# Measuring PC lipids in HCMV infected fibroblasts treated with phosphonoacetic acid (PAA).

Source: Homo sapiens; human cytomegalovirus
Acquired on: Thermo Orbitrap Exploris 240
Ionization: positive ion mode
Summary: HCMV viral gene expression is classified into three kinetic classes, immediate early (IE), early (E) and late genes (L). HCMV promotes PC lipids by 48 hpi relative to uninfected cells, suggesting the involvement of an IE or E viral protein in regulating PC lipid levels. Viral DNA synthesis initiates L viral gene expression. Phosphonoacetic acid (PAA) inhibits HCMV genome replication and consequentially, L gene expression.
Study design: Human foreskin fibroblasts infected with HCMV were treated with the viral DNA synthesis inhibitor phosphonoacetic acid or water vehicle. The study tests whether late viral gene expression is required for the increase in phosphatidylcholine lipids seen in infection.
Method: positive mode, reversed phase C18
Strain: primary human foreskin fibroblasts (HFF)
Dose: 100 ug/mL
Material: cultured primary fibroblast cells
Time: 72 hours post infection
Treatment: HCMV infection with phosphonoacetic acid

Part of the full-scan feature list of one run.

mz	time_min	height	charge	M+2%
234.185	21.27	8.0e4	-	-
470.812	21.29	3.2e5	-	-
626.282	21.29	1.1e5	-	-
705.421	21.29	1.0e5	-	-
467.493	21.29	8.4e4	-	-
248.025	21.32	8.8e4	-	-
520.436	21.32	8.1e4	-	-
300.072	21.32	7.4e4	-	-
531.853	21.33	2.2e5	-	-
546.452	21.33	1.5e5	-	-
593.598	21.33	8.5e4	-	-
512.848	21.33	7.8e4	-	-
640.298	21.35	1.4e5	-	-
527.894	21.35	6.5e4	-	-
804.605	21.35	6.3e4	-	-
482.892	21.37	1.3e5	-	-
719.436	21.37	9.7e4	-	-
614.483	21.37	8.7e4	-	-
306.290	21.37	7.2e4	-	-
215.220	21.37	6.4e4	-	-
419.316	21.38	9.9e4	-	-
545.439	21.38	8.1e4	-	-
201.204	21.40	1.7e5	-	-
558.451	21.40	9.4e4	-	-
468.816	21.40	6.8e4	-	-
561.434	21.40	6.3e4	-	-
467.382	21.41	8.7e4	-	-
562.446	21.43	1.0e5	-	-
213.204	21.43	7.3e4	-	-
507.387	21.45	2.6e5	-	-
453.785	21.45	2.3e5	-	-
408.788	21.45	1.6e5	-	-
237.196	21.45	6.5e4	-	-
779.558	21.45	6.3e4	-	-
556.255	21.46	7.4e4	-	-
779.592	21.46	6.2e4	-	-
530.420	21.48	7.5e4	-	-
775.765	21.48	7.5e4	-	-
564.425	21.48	6.8e4	-	-
488.822	21.48	6.6e4	-	-
574.446	21.49	9.7e4	-	-
485.467	21.49	6.9e4	-	-
712.486	21.53	8.7e4	-	-
481.889	21.54	6.4e5	-	-
240.232	21.54	9.1e4	-	-
549.241	21.54	9.0e4	-	-
394.346	21.54	8.7e4	-	-
515.847	21.54	7.8e4	-	-
908.259	21.56	7.3e4	-	-
762.219	21.56	6.4e4	-	-
283.263	21.57	1.2e5	-	-
324.247	21.59	1.3e5	-	-
753.568	21.59	9.7e4	-	-
393.066	21.59	8.5e4	-	-
438.379	21.59	8.2e4	-	-
422.839	21.62	1.1e5	-	-
512.415	21.62	1.0e5	-	-
372.319	21.62	8.9e4	-	-
468.843	21.62	8.6e4	-	-
209.165	21.62	7.8e4	-	-
906.259	21.62	7.8e4	-	-
691.405	21.62	7.7e4	-	-
495.941	21.62	7.7e4	-	-
476.373	21.62	7.3e4	-	-
566.888	21.62	7.1e4	-	-
213.204	21.62	6.7e4	-	-
521.772	21.65	2.3e5	-	-
424.840	21.65	6.7e4	-	-
471.796	21.67	2.0e5	-	-
589.760	21.67	1.4e5	-	-
444.405	21.67	9.7e4	-	-
907.260	21.67	8.0e4	-	-
862.647	21.67	6.3e4	-	-
467.837	21.69	3.9e5	-	-
535.824	21.69	1.9e5	-	-
465.842	21.69	8.5e4	-	-
540.447	21.69	7.9e4	-	-
578.441	21.69	7.4e4	-	-
318.244	21.70	9.1e4	-	-
234.185	21.70	7.3e4	-	-
266.223	21.70	6.8e4	-	-
724.534	21.72	9.4e4	-	-
820.522	21.72	7.5e4	-	-
294.149	21.72	7.0e4	-	-
641.887	21.74	1.1e5	-	-
556.442	21.74	9.9e4	-	-
467.382	21.74	8.3e4	-	-
447.347	21.74	7.2e4	-	-
511.847	21.75	2.7e5	-	-
479.894	21.75	1.4e5	-	-
626.282	21.75	9.1e4	-	-
453.478	21.75	9.0e4	-	-
712.487	21.75	7.7e4	-	-
237.196	21.75	7.6e4	-	-
300.072	21.75	6.6e4	-	-
210.185	21.75	6.3e4	-	-
573.900	21.77	2.9e5	-	-
304.229	21.77	9.3e4	-	-
549.876	21.77	8.2e4	-	-
822.651	21.77	7.2e4	-	-
